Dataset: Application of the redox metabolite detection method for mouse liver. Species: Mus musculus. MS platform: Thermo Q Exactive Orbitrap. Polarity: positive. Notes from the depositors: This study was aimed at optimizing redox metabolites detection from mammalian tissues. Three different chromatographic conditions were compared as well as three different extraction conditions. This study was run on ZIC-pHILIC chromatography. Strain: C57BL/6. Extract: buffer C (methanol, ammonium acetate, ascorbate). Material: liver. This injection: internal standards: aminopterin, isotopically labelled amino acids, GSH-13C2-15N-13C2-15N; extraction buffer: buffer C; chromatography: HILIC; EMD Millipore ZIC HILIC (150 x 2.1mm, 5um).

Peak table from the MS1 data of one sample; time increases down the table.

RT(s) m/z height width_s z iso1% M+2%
570 106.050 1.2e5 10 - - -
570 116.016 9.0e4 15 - - -
570 173.092 8.4e4 18 - - -
570 70.794 4.2e4 10 - - -
570 163.071 3.9e4 7 - - -
570 111.055 3.5e4 12 - - -
571 291.064 2.1e5 15 - - -
571 76.020 1.5e5 16 - - -
571 142.032 1.4e5 13 - - -
571 323.145 9.3e4 22 - - -
571 131.081 7.0e4 19 - - -
571 364.009 6.1e4 13 - - -
571 556.441 4.8e4 31 - - -
571 167.107 4.0e4 31 - - -
571 166.086 3.8e4 6 - - -
571 250.188 3.7e4 6 - - -
573 168.044 2.7e5 19 - - -
573 380.112 2.2e5 12 - - -
573 288.119 2.1e5 18 - - -
573 77.022 1.4e5 16 - - -
573 475.127 9.9e4 10 - - -
573 276.119 9.5e4 13 - - -
573 387.064 7.8e4 13 - - -
573 205.086 7.0e4 46 - - -
573 347.155 7.0e4 12 - - -
573 141.091 6.5e4 30 - - -
573 465.376 5.9e4 59 - - -
573 232.169 5.0e4 42 - - -
573 70.794 4.3e4 6 - - -
573 501.141 3.9e4 10 - - -
573 360.977 3.7e4 18 - - -
573 477.398 3.3e4 10 - - -
573 125.037 2.9e4 6 - - -
573 77.272 2.9e4 7 - - -
573 78.017 2.8e4 6 - - -
574 519.179 2.2e5 16 1 24 -
574 384.115 1.3e5 15 - - -
574 198.089 1.1e5 15 - - -
574 888.646 9.4e4 9 - - -
574 252.997 9.3e4 97 - - -
574 107.070 5.2e4 16 - - -
574 512.415 5.0e4 35 - - -
574 122.096 4.1e4 15 - - -
574 200.164 3.3e4 34 - - -
576 86.060 1.9e5 19 - - -
576 366.144 1.1e5 16 - - -
576 252.107 8.8e4 12 - - -
576 488.300 5.6e4 25 - - -
576 312.167 5.1e4 49 - - -
576 241.154 4.4e4 42 - - -
576 240.142 3.8e4 13 - - -
577 681.119 1.2e5 15 - - -
577 675.104 8.9e4 18 - - -
577 175.071 7.9e4 13 - - -
577 145.061 5.5e4 16 - - -
577 272.035 4.8e4 12 - - -
577 368.029 4.6e4 13 - - -
577 192.168 4.1e4 34 - - -
577 131.118 3.9e4 18 - - -
577 232.154 3.9e4 9 - - -
577 278.268 3.2e4 18 - - -
577 241.099 3.1e4 9 - - -
579 87.044 1.7e5 16 - - -
579 523.146 8.7e4 11 - - -
579 148.053 5.7e4 8 - - -
579 186.185 3.2e4 16 - - -
579 476.322 2.8e4 12 - - -
579 520.436 2.4e4 12 - - -
580 374.037 1.4e5 9 - - -
580 332.145 9.1e4 10 - - -
580 227.114 8.8e4 12 - - -
580 278.123 8.7e4 12 - - -
580 458.030 8.4e4 12 - - -
580 464.047 7.5e4 8 - - -
580 545.129 6.6e4 11 - - -
580 161.128 6.3e4 18 - - -
580 567.111 5.8e4 6 - - -
580 113.000 5.4e4 10 - - -
580 294.227 5.3e4 28 - - -
580 541.162 5.3e4 15 - - -
580 190.977 4.4e4 15 - - -
580 139.112 3.1e4 9 - - -
580 577.414 3.1e4 17 - - -
580 85.028 2.8e4 16 - - -
582 470.144 2.3e5 15 1 25 -
582 154.074 2.0e5 14 - - -
582 192.024 1.7e5 9 - - -
582 205.053 1.5e5 12 - - -
582 234.077 1.5e5 9 - - -
582 156.964 1.2e5 9 - - -
582 347.101 1.1e5 21 - - -
582 562.094 8.9e4 9 - - -
582 130.061 6.9e4 17 - - -
582 493.091 6.6e4 9 - - -
582 266.123 5.8e4 15 - - -
582 149.059 5.5e4 40 - - -
582 220.082 4.9e4 21 - - -
582 559.094 4.7e4 15 - - -
582 232.042 4.6e4 8 - - -
582 178.123 4.6e4 13 - - -
582 247.092 4.3e4 14 - - -
582 158.165 3.2e4 12 - - -
582 229.235 3.2e4 28 - - -
582 157.170 3.1e4 9 - - -
582 280.162 2.7e4 14 - - -
582 122.060 2.4e4 11 - - -
583 145.050 7.3e4 15 - - -
583 129.139 5.8e4 30 - - -
583 433.167 5.5e4 6 - - -
583 227.034 5.1e4 8 - - -
583 568.184 5.1e4 6 - - -
583 74.094 4.5e4 18 - - -
583 154.045 4.1e4 13 - - -
583 431.384 3.8e4 11 - - -
585 249.108 2.1e5 14 - - -
585 405.145 1.3e5 9 - - -
585 198.053 1.3e5 12 - - -
585 260.027 1.0e5 8 - - -
585 264.107 9.7e4 14 - - -
585 604.042 7.1e4 9 - - -
585 350.326 4.9e4 23 - - -
585 117.102 4.1e4 39 - - -
586 250.093 1.6e5 11 - - -
586 491.157 1.3e5 14 - - -
586 340.028 1.2e5 12 - - -
586 335.115 9.9e4 6 - - -
586 421.111 9.2e4 11 - - -
586 198.085 7.1e4 9 - - -
586 246.156 6.4e4 15 - - -
586 284.032 6.1e4 8 - - -
586 128.954 5.2e4 9 - - -
586 242.063 4.4e4 12 - - -
586 400.254 4.0e4 12 - - -
586 421.322 3.7e4 30 - - -
586 867.159 3.4e4 8 - - -
586 120.044 3.2e4 14 - - -
586 166.107 2.4e4 9 - - -
588 222.029 1.8e5 12 - - -
588 228.037 8.9e4 12 - - -
588 246.097 7.4e4 17 - - -
588 115.112 5.1e4 28 - - -
588 327.077 4.6e4 24 - - -
588 233.174 4.4e4 25 - - -
588 169.086 3.5e4 12 - - -
589 400.051 2.1e5 9 - - -
589 427.106 1.8e5 9 - - -
589 202.071 1.5e5 13 - - -
589 389.121 1.3e5 7 - - -
589 263.049 1.2e5 16 - - -
589 395.160 9.8e4 13 - - -
589 158.045 9.6e4 13 - - -
589 176.055 9.6e4 13 - - -
589 765.125 7.5e4 9 - - -
589 449.366 7.2e4 62 - - -
589 561.134 6.4e4 7 - - -
589 198.037 6.3e4 13 - - -
589 776.055 6.3e4 7 - - -
589 417.040 5.1e4 24 - - -
589 106.086 5.0e4 18 - - -
589 460.269 4.6e4 23 - - -
589 285.119 4.6e4 12 - - -
589 82.014 4.3e4 24 - - -
589 121.040 4.3e4 12 - - -
589 372.066 4.3e4 18 - - -
589 464.143 3.5e4 12 - - -
589 211.169 3.3e4 9 - - -
589 400.305 3.1e4 15 - - -
591 298.096 1.7e5 25 - - -
591 743.145 1.5e5 10 1 33 -
591 88.039 1.3e5 18 - - -
591 86.096 1.1e5 15 - - -
591 116.107 9.5e4 27 - - -
591 531.136 8.0e4 10 - - -
591 116.034 6.7e4 13 - - -
591 281.057 5.5e4 9 - - -
591 378.056 4.4e4 6 - - -
592 572.064 1.1e5 10 - - -
592 754.072 8.7e4 9 - - -
592 113.071 7.6e4 17 - - -
592 394.033 6.5e4 9 - - -
592 426.047 5.7e4 15 - - -
592 463.146 4.7e4 25 - - -
592 328.111 4.3e4 11 - - -
592 163.079 3.4e4 9 - - -
592 786.598 3.1e4 7 - - -
594 184.008 1.7e5 13 - - -
594 184.057 1.4e5 13 - - -
594 364.073 1.1e5 12 - - -
594 436.074 1.0e5 9 - - -
594 256.263 5.8e4 12 - - -
594 611.183 5.5e4 22 - - -
594 367.004 5.0e4 13 - - -
594 179.064 4.9e4 43 - - -
594 351.040 4.9e4 12 - - -
594 71.073 4.8e4 10 - - -
594 250.188 3.7e4 40 - - -
595 561.012 2.1e5 11 - - -
595 306.058 2.0e5 11 - - -
595 144.066 1.8e5 38 - - -
595 356.086 1.8e5 11 - - -
